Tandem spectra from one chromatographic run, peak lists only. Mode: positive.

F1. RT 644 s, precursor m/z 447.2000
M/Z:
165.029; 241.059; 297.121; 335.075; 353.183; 358.893; 391.138; 407.783; 447.200
I(rel):
3; 1; 3; 1; 28; 1; 16; 2; 100

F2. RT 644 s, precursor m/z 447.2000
M/Z:
141.075; 289.057; 297.156; 307.116; 335.064; 353.136; 390.291; 391.099; 429.180; 430.405; 431.166
I(rel):
4; 7; 6; 3; 5; 76; 3; 100; 4; 3; 2

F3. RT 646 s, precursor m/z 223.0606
M/Z:
105.066; 177.080; 181.010; 195.126; 205.141; 206.962; 208.954
I(rel):
5; 15; 2; 3; 16; 100; 5

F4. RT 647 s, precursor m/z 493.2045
M/Z:
369.172; 370.176; 437.151; 438.098; 448.223; 451.139; 475.181; 485.032; 493.202
I(rel):
23; 2; 100; 8; 5; 4; 2; 2; 18

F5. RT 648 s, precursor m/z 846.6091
M/Z:
420.865; 475.240; 561.850; 562.488; 564.259; 605.672; 639.729; 660.784; 661.672; 679.751; 750.089; 759.609; 761.402; 762.035; 810.323; 818.676; 821.557; 828.455
I(rel):
3; 4; 5; 3; 7; 3; 6; 9; 100; 5; 3; 11; 5; 3; 3; 6; 3; 12

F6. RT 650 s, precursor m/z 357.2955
M/Z:
91.053; 105.032; 115.037; 227.922; 237.918; 240.229; 265.940; 267.964; 276.811; 279.953; 287.003; 298.842; 316.854; 317.857; 326.849
I(rel):
4; 13; 20; 24; 5; 11; 2; 31; 4; 3; 3; 5; 100; 5; 21

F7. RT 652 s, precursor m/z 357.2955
M/Z:
113.113; 114.994; 133.008; 227.082; 235.020; 240.299; 245.119; 263.141; 283.105; 297.023; 298.191; 299.164; 311.289; 313.027; 339.099; 340.281; 341.160; 348.980
I(rel):
9; 30; 19; 20; 3; 12; 100; 4; 3; 5; 2; 2; 4; 3; 31; 4; 11; 3

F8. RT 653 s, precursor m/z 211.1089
M/Z:
91.053; 95.084; 105.069; 109.100; 120.980; 122.979; 123.115; 133.063; 137.105; 138.991; 140.989; 151.110; 165.161; 171.868; 189.878; 193.098; 193.155; 211.109
I(rel):
100; 4; 11; 4; 3; 3; 2; 3; 3; 9; 10; 2; 5; 2; 4; 6; 4; 47

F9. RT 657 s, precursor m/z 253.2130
M/Z:
123.125; 125.114; 137.130; 139.052; 147.129; 151.161; 155.094; 175.086; 179.136; 193.026; 195.042; 197.103; 207.213; 210.979; 217.149; 235.158
I(rel):
3; 3; 3; 2; 3; 6; 2; 4; 2; 15; 11; 3; 14; 15; 22; 100

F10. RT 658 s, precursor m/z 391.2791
M/Z:
113.040; 148.966; 166.974; 261.015; 279.100; 373.220
I(rel):
26; 70; 16; 24; 100; 4

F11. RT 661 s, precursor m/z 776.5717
M/Z:
184.105; 450.147; 461.158; 542.227; 591.673; 615.299; 678.770; 689.551; 705.475; 713.214; 732.433; 738.080; 738.718; 740.705; 741.682; 758.405; 759.602; 768.052
I(rel):
6; 12; 4; 5; 100; 5; 7; 8; 6; 6; 5; 8; 8; 7; 8; 33; 21; 7

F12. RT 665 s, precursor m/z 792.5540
M/Z:
397.295; 559.200; 605.655; 606.496; 607.656; 626.800; 635.426; 648.812; 687.507; 705.475; 706.990; 713.218; 717.903; 732.389; 735.210; 762.026; 774.311; 775.568
I(rel):
4; 4; 8; 15; 100; 6; 6; 4; 3; 10; 4; 5; 4; 5; 5; 5; 16; 30

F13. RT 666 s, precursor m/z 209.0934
M/Z:
105.101; 109.133; 123.004; 125.092; 131.024; 135.148; 149.052; 150.170; 151.143; 153.143; 163.165; 165.138; 167.025; 191.181; 192.166; 193.068
I(rel):
4; 5; 4; 3; 30; 9; 6; 2; 10; 13; 4; 3; 5; 100; 4; 2

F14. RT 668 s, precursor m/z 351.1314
M/Z:
101.039; 174.959; 249.168; 251.162; 270.119; 273.115; 291.178; 294.157; 305.224; 306.987; 308.109; 309.109; 318.274; 319.200; 321.236; 323.835; 333.231; 334.226
I(rel):
6; 6; 13; 9; 5; 9; 21; 6; 34; 17; 8; 10; 7; 19; 17; 10; 100; 11

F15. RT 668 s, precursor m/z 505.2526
M/Z:
96.973; 108.043; 146.124; 152.184; 192.129; 207.941; 261.797; 353.180; 378.715; 409.695; 412.040; 447.199
I(rel):
3; 36; 3; 3; 3; 3; 3; 7; 3; 3; 5; 100

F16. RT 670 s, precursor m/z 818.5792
M/Z:
255.194; 324.262; 409.057; 474.219; 565.318; 591.324; 601.617; 633.646; 688.148; 729.412; 731.434; 733.475; 782.234; 783.424; 796.259; 800.618; 801.396; 808.484
I(rel):
4; 5; 4; 11; 4; 5; 4; 100; 4; 9; 17; 6; 14; 7; 6; 19; 78; 39

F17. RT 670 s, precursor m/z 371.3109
M/Z:
101.059; 105.032; 111.043; 116.966; 129.053; 138.991; 175.013; 195.033; 231.075; 258.056; 259.050; 259.073; 268.260; 268.945; 285.006; 314.119; 315.131; 361.960
I(rel):
14; 6; 29; 36; 25; 6; 34; 100; 19; 6; 4; 13; 36; 8; 8; 13; 76; 4

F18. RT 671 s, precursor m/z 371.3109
M/Z:
129.054; 146.963; 241.057; 259.104; 268.191; 313.145; 314.079; 315.076; 328.904; 353.090; 355.052
I(rel):
7; 7; 7; 32; 8; 3; 23; 100; 3; 5; 8

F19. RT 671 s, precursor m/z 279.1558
M/Z:
95.084; 105.032; 109.100; 121.099; 123.115; 133.100; 135.115; 137.094; 137.130; 149.021; 149.130; 157.099; 161.057; 191.103; 201.043; 223.129; 261.180; 261.218
I(rel):
45; 33; 64; 28; 48; 23; 23; 37; 28; 100; 24; 24; 24; 26; 24; 58; 27; 57

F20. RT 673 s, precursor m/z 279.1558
M/Z:
124.950; 149.031; 151.052; 166.891; 179.136; 195.187; 205.067; 209.100; 219.108; 221.201; 223.024; 233.224; 237.037; 247.011; 251.111; 261.119; 271.132; 279.152
I(rel):
6; 17; 7; 7; 7; 9; 100; 12; 10; 5; 6; 16; 12; 22; 6; 74; 8; 10

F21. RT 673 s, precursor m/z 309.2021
M/Z:
115.037; 121.100; 133.099; 161.094; 165.052; 175.109; 179.104; 193.119; 197.078; 203.103; 221.114; 231.113; 249.181; 253.140; 277.176; 309.201
I(rel):
37; 3; 4; 3; 8; 5; 4; 12; 5; 5; 97; 2; 4; 100; 7; 34

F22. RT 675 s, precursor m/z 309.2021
M/Z:
115.039; 161.146; 193.132; 199.062; 221.060; 231.062; 239.163; 249.284; 253.077; 263.203; 277.111; 281.234; 291.254
I(rel):
6; 4; 5; 3; 63; 6; 2; 2; 100; 8; 57; 4; 14

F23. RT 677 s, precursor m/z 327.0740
M/Z:
105.079; 174.891; 195.036; 205.112; 207.071; 217.190; 223.113; 231.029; 235.200; 239.070; 249.193; 250.913; 253.120; 266.921; 281.224; 282.092; 284.253; 309.145
I(rel):
8; 20; 4; 5; 53; 6; 7; 5; 7; 4; 5; 100; 15; 10; 5; 4; 7; 42

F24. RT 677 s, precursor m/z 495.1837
M/Z:
127.014; 175.013; 179.044; 181.023; 195.038; 209.054; 227.043; 239.043; 257.053; 283.105; 313.115; 369.177; 383.059; 439.122; 495.183
I(rel):
10; 3; 12; 29; 10; 8; 5; 2; 4; 17; 55; 94; 5; 100; 81

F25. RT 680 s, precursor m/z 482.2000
M/Z:
397.066; 402.345; 408.299; 419.057; 422.088; 423.390; 424.325; 426.415; 436.769; 438.135; 440.956; 446.355; 452.320; 463.477; 464.173; 465.280; 466.307; 473.762
I(rel):
9; 4; 3; 6; 12; 9; 8; 5; 3; 5; 3; 5; 5; 3; 28; 100; 3; 19

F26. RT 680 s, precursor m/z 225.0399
M/Z:
95.084; 105.032; 105.068; 109.100; 123.115; 147.042; 165.053; 166.955; 179.176; 182.151; 197.093; 207.135; 207.171; 209.025; 211.005
I(rel):
4; 100; 3; 4; 3; 8; 4; 11; 6; 2; 5; 3; 11; 16; 11

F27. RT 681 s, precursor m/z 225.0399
M/Z:
105.113; 109.111; 123.120; 133.082; 138.017; 151.154; 165.048; 168.176; 169.182; 179.179; 181.022; 183.113; 189.209; 197.039; 206.108; 207.108; 208.162; 209.003
I(rel):
27; 4; 5; 2; 3; 7; 5; 4; 3; 22; 3; 7; 6; 9; 3; 72; 7; 100

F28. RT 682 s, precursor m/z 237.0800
M/Z:
116.967; 134.977; 152.987; 195.033; 227.922; 237.080
I(rel):
82; 12; 3; 100; 4; 7

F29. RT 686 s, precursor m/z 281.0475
M/Z:
97.006; 110.848; 125.080; 165.207; 167.198; 169.095; 183.166; 193.062; 207.095; 217.050; 220.978; 235.237; 237.130; 239.043; 245.184; 249.108; 253.191; 263.140
I(rel):
5; 4; 8; 6; 5; 9; 5; 4; 9; 6; 18; 11; 5; 9; 24; 6; 7; 100

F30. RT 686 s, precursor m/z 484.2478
M/Z:
99.079; 133.084; 153.088; 155.104; 171.099; 225.109; 395.201
I(rel):
4; 7; 5; 8; 2; 100; 26

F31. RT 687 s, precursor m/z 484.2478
M/Z:
225.089; 395.161; 424.155; 465.819; 467.266; 467.926
I(rel):
7; 88; 3; 4; 100; 3

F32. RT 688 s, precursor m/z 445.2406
M/Z:
297.202; 325.252; 333.132; 341.025; 359.751; 362.849; 367.121; 371.427; 382.206; 385.144; 389.005; 400.984; 413.154; 424.784; 427.121; 427.963; 429.089; 436.822
I(rel):
4; 5; 5; 4; 5; 4; 5; 5; 4; 28; 6; 12; 6; 5; 11; 16; 100; 17

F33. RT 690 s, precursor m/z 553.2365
M/Z:
422.689; 432.273; 433.307; 435.294; 445.916; 466.325; 467.990; 489.445; 493.206; 495.170; 509.254; 518.336; 521.285; 531.217; 534.652; 535.415; 536.346; 544.445
I(rel):
12; 10; 7; 12; 9; 7; 9; 11; 12; 100; 11; 9; 13; 9; 13; 48; 16; 8

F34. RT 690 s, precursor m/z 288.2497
M/Z:
106.085; 177.065; 178.068; 227.197; 270.238; 288.249
I(rel):
100; 2; 7; 32; 4; 56

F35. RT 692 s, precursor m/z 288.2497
M/Z:
106.047; 178.113; 200.164; 227.129; 270.138; 271.070
I(rel):
100; 4; 2; 31; 23; 10

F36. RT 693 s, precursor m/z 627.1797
M/Z:
297.124; 313.147; 327.098; 341.324; 369.146; 393.175; 407.117; 449.177; 463.187; 489.325; 515.090; 539.174; 565.236; 571.147; 595.212; 597.299; 609.125; 618.970
I(rel):
6; 5; 4; 27; 64; 7; 16; 9; 100; 4; 4; 8; 4; 94; 34; 4; 9; 4

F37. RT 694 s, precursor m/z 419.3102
M/Z:
127.032; 148.976; 265.261; 275.050; 293.084; 297.163; 340.196; 359.134; 361.152; 363.142; 369.347; 374.947; 376.124; 383.179; 384.221; 401.191; 402.285; 410.723
I(rel):
46; 13; 8; 100; 73; 8; 5; 14; 4; 6; 4; 9; 5; 3; 3; 26; 16; 34

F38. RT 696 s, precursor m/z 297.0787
M/Z:
91.053; 95.084; 105.032; 107.084; 109.100; 121.099; 123.115; 135.115; 219.078; 227.922; 261.220; 267.032; 279.228; 280.124; 281.047; 283.027; 284.026; 285.041
I(rel):
21; 41; 70; 15; 32; 41; 20; 21; 35; 22; 20; 32; 33; 54; 27; 100; 18; 26

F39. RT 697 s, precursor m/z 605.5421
M/Z:
93.068; 95.084; 97.100; 107.084; 109.100; 111.115; 121.099; 123.115; 133.084; 135.115; 137.130; 149.130; 151.146; 163.145; 247.239; 265.249; 267.263; 605.541
I(rel):
5; 46; 23; 6; 32; 16; 20; 15; 3; 18; 6; 11; 4; 5; 9; 24; 8; 100

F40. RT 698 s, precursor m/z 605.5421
M/Z:
265.292; 317.057; 363.401; 443.436; 520.125; 520.898; 542.021; 542.977; 545.106; 545.962; 547.236; 554.106; 560.726; 561.781; 570.320; 587.501; 588.408; 597.003
I(rel):
29; 13; 53; 12; 26; 18; 19; 15; 34; 18; 38; 19; 21; 17; 26; 88; 100; 38

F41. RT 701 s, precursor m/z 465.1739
M/Z:
331.109; 387.209; 409.092; 433.152; 447.200
I(rel):
3; 71; 27; 100; 2

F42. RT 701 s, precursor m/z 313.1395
M/Z:
91.053; 105.032; 107.048; 109.100; 111.042; 115.052; 117.068; 129.053; 149.021; 168.961; 183.099; 193.098; 207.114; 217.099; 255.885; 257.244; 271.162; 295.145
I(rel):
100; 92; 21; 13; 32; 12; 25; 31; 47; 12; 27; 72; 21; 16; 48; 11; 11; 21

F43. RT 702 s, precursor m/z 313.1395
M/Z:
91.081; 105.053; 109.007; 129.040; 148.965; 183.158; 193.095; 204.964; 207.141; 215.172; 227.818; 239.003; 253.181; 271.184; 281.216; 285.200; 295.186; 296.257
I(rel):
10; 7; 4; 8; 13; 8; 12; 100; 9; 3; 6; 18; 14; 3; 6; 3; 29; 4

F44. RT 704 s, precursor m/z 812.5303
M/Z:
207.931; 430.270; 454.383; 530.368; 605.673; 627.615; 645.668; 714.651; 715.436; 725.472; 726.570; 727.370; 776.584; 781.388; 782.560; 790.369; 794.407; 795.034
I(rel):
100; 3; 14; 5; 77; 90; 4; 55; 8; 96; 7; 5; 8; 3; 5; 4; 10; 4

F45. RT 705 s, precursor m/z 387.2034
M/Z:
101.058; 175.013; 227.043; 229.094; 231.075; 275.064; 316.857; 331.126
I(rel):
7; 73; 6; 4; 20; 24; 3; 100

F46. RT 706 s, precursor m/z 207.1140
M/Z:
91.053; 129.068; 140.989; 164.927; 164.999; 165.111; 178.075; 179.083; 189.161; 207.114
I(rel):
10; 45; 1; 2; 1; 1; 3; 4; 2; 100

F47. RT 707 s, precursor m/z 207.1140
M/Z:
91.077; 121.119; 123.100; 129.021; 130.839; 133.054; 137.084; 149.064; 151.185; 165.159; 189.170
I(rel):
5; 7; 3; 100; 3; 6; 5; 14; 9; 11; 36

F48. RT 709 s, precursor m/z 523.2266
M/Z:
337.277; 338.327; 365.196; 385.333; 422.253; 424.424; 449.076; 450.228; 463.197; 465.163; 467.129; 479.042; 480.147; 491.175; 504.513; 505.170; 506.174; 514.277
I(rel):
4; 20; 4; 15; 6; 6; 10; 18; 14; 72; 10; 8; 7; 4; 10; 100; 27; 4

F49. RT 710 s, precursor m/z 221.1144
M/Z:
85.034; 91.035; 133.123; 137.018; 140.927; 143.089; 149.023; 151.170; 161.095; 163.087; 164.984; 177.170; 179.046; 179.910; 185.850; 193.023; 201.254; 203.143
I(rel):
5; 3; 4; 3; 3; 13; 3; 9; 3; 6; 100; 3; 8; 4; 3; 14; 4; 77

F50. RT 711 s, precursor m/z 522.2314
M/Z:
201.101; 337.237; 338.022; 394.706; 449.095; 450.177; 461.689; 462.875; 463.820; 464.510; 466.235; 467.289; 477.919; 480.882; 494.962; 499.844; 504.271; 505.163
I(rel):
5; 56; 4; 3; 100; 4; 9; 6; 6; 4; 11; 4; 5; 4; 6; 4; 60; 68

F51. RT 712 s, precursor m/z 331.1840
M/Z:
117.041; 177.023; 195.143; 203.111; 209.121; 210.053; 211.079; 228.156; 252.930; 255.096; 270.290; 271.184; 275.135; 285.215; 295.224; 299.130; 313.197; 315.120
I(rel):
11; 15; 10; 17; 10; 14; 25; 8; 61; 22; 13; 84; 44; 9; 15; 35; 100; 10

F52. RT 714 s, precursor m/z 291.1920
M/Z:
151.073; 161.065; 201.181; 203.155; 206.058; 217.131; 235.095; 245.207; 249.153; 250.153; 259.169; 273.131
I(rel):
2; 2; 2; 11; 2; 4; 13; 2; 100; 3; 12; 11

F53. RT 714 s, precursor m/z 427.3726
M/Z:
99.116; 101.058; 104.106; 105.127; 107.048; 111.043; 129.053; 133.085; 136.059; 139.157; 147.063; 159.078; 185.114; 195.107; 269.207; 318.851; 343.409; 414.219
I(rel):
3; 49; 8; 2; 6; 100; 64; 4; 6; 2; 6; 8; 4; 3; 6; 5; 2; 2

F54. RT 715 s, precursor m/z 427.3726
M/Z:
110.986; 129.055; 141.089; 269.113; 287.206; 367.150; 409.146; 410.186
I(rel):
5; 13; 2; 100; 25; 3; 8; 11

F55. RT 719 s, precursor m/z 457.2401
M/Z:
239.089; 243.189; 321.207; 322.205; 360.969; 381.281; 393.870; 396.982; 399.266; 401.106; 412.977; 414.926; 421.291; 422.445; 425.287; 439.103; 440.309; 448.056
I(rel):
14; 23; 14; 23; 12; 14; 36; 70; 18; 12; 16; 37; 22; 19; 19; 100; 39; 45

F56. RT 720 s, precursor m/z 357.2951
M/Z:
91.053; 105.032; 115.037; 209.911; 221.092; 222.096; 227.922; 237.917; 265.937; 267.964; 276.810; 287.003; 297.143; 298.843; 316.854; 317.857; 325.135; 326.849
I(rel):
2; 6; 15; 2; 3; 2; 22; 5; 2; 27; 3; 2; 4; 4; 100; 3; 2; 21

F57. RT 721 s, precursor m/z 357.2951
M/Z:
113.113; 115.000; 133.020; 227.075; 237.156; 239.052; 245.041; 257.093; 293.007; 297.008; 313.045; 315.210; 316.179; 321.255; 325.225; 339.046; 340.031; 341.049
I(rel):
8; 36; 22; 22; 2; 3; 100; 3; 3; 3; 6; 6; 2; 5; 18; 49; 8; 17

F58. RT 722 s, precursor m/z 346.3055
M/Z:
183.132; 207.046; 209.021; 210.056; 211.182; 224.973; 226.072; 251.206; 252.144; 260.995; 283.224; 288.018; 302.819; 304.018; 311.168; 318.217; 328.250; 329.176
I(rel):
9; 7; 11; 10; 14; 38; 100; 7; 11; 7; 9; 7; 7; 9; 16; 7; 47; 34

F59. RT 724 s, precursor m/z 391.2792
M/Z:
71.083; 113.042; 148.974; 167.001; 261.181; 279.124; 373.159; 374.257
I(rel):
6; 29; 90; 22; 21; 100; 8; 3

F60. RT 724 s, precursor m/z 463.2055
M/Z:
275.004; 351.035; 353.184; 354.186; 355.189; 406.158; 407.096
I(rel):
21; 21; 2; 9; 8; 2; 100

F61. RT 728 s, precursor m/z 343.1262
M/Z:
83.044; 119.028; 175.091; 207.115; 223.146; 231.126; 240.151; 243.065; 283.153; 287.039; 313.151; 315.248; 325.201; 326.242
I(rel):
4; 3; 3; 2; 3; 10; 6; 6; 10; 100; 4; 2; 25; 4

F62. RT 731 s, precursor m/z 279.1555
M/Z:
93.068; 95.084; 109.100; 121.099; 123.115; 133.099; 135.114; 137.130; 147.115; 149.021; 149.094; 159.078; 179.032; 191.104; 201.044; 223.129; 243.206; 261.217
I(rel):
6; 24; 25; 14; 17; 6; 9; 11; 6; 100; 6; 6; 8; 8; 6; 19; 7; 24

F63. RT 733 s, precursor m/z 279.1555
M/Z:
148.988; 167.093; 204.970; 219.125; 221.203; 223.132; 243.264; 247.067; 261.130
I(rel):
30; 3; 100; 4; 2; 7; 7; 3; 35

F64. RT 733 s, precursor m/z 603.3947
M/Z:
90.951; 93.069; 95.084; 97.100; 109.100; 111.115; 121.100; 123.115; 135.116; 149.131; 155.008; 171.100; 203.175; 265.249; 269.221; 287.233; 441.238; 513.682
I(rel):
11; 18; 100; 32; 61; 16; 41; 36; 38; 18; 29; 16; 14; 26; 30; 43; 18; 11

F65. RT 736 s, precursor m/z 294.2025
M/Z:
95.084; 102.854; 113.130; 154.094; 161.093; 175.013; 203.103; 221.114; 224.174; 227.922; 229.920; 237.918; 239.915; 253.920; 263.913; 276.223; 277.214; 294.206
I(rel):
7; 6; 8; 12; 11; 13; 43; 100; 12; 56; 50; 9; 10; 28; 9; 7; 14; 51

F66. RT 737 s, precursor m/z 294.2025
M/Z:
221.081; 251.079; 276.168; 277.119
I(rel):
63; 4; 12; 100

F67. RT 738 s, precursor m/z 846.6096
M/Z:
562.447; 564.288; 580.334; 603.608; 605.713; 619.285; 661.613; 662.779; 679.487; 748.970; 759.445; 786.538; 797.272; 803.950; 814.215; 816.819; 828.005; 828.858
I(rel):
5; 12; 3; 3; 3; 4; 100; 4; 3; 5; 6; 4; 4; 5; 3; 6; 5; 15

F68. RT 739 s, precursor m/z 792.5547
M/Z:
265.192; 556.332; 605.735; 607.079; 607.700; 621.303; 635.496; 646.284; 661.479; 687.566; 705.507; 716.448; 717.235; 732.554; 757.107; 774.226; 775.546; 786.765
I(rel):
6; 9; 11; 27; 76; 6; 16; 7; 6; 9; 39; 8; 7; 8; 6; 15; 100; 8

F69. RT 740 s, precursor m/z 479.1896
M/Z:
117.008; 147.115; 149.034; 163.049; 179.044; 181.023; 189.028; 193.059; 245.090; 369.178; 391.102; 423.127; 447.163; 479.189
I(rel):
3; 3; 4; 2; 6; 39; 2; 4; 5; 100; 3; 5; 20; 11

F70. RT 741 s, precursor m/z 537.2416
M/Z:
147.078; 149.043; 150.042; 155.009; 181.023; 281.046; 282.049; 283.048; 299.057; 300.058; 344.973; 345.970; 369.177; 399.301; 403.141; 416.031; 447.161; 479.184
I(rel):
36; 18; 5; 4; 7; 17; 13; 5; 18; 21; 4; 7; 100; 5; 13; 16; 15; 5

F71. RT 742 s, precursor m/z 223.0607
M/Z:
105.032; 117.068; 145.063; 164.956; 205.098; 207.029; 209.009; 210.988; 223.061
I(rel):
10; 1; 6; 2; 5; 39; 25; 1; 100

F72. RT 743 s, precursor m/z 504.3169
M/Z:
100.111; 108.043; 128.066; 184.072; 215.123; 325.095; 375.167; 396.726; 430.207; 431.228; 487.289
I(rel):
9; 50; 5; 12; 6; 6; 100; 5; 6; 78; 15

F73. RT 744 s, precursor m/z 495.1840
M/Z:
127.014; 147.115; 175.013; 179.044; 181.023; 195.039; 209.054; 227.043; 231.075; 239.043; 257.053; 283.105; 295.105; 313.115; 369.177; 383.060; 439.122; 495.183
I(rel):
30; 7; 8; 22; 100; 15; 11; 21; 3; 6; 10; 29; 3; 95; 97; 6; 59; 20

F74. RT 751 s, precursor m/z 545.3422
M/Z:
146.131; 301.101; 320.082; 357.167; 460.147; 469.210; 474.312; 482.162; 483.458; 485.206; 487.211; 489.202; 500.963; 509.118; 514.998; 527.261; 528.384; 536.112
I(rel):
13; 17; 12; 15; 16; 17; 14; 21; 13; 47; 15; 15; 20; 15; 25; 100; 65; 18

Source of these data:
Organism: Homo sapiens
Instrument: LTQ Orbitrap Velos
Preparation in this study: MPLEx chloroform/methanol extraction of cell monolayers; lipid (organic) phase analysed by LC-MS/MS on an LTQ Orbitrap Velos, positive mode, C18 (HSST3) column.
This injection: method: lipidomics LC-MS/MS, positive mode, C18 column, LTQ Orbitrap Velos; time: 7 h; extract: MPLEx chloroform/methanol, organic phase (lipids); strain: Calu-3; treatment: pandemic H1N1 influenza virus (Cal04); material: cultured lung cells, lipid extract
Dataset: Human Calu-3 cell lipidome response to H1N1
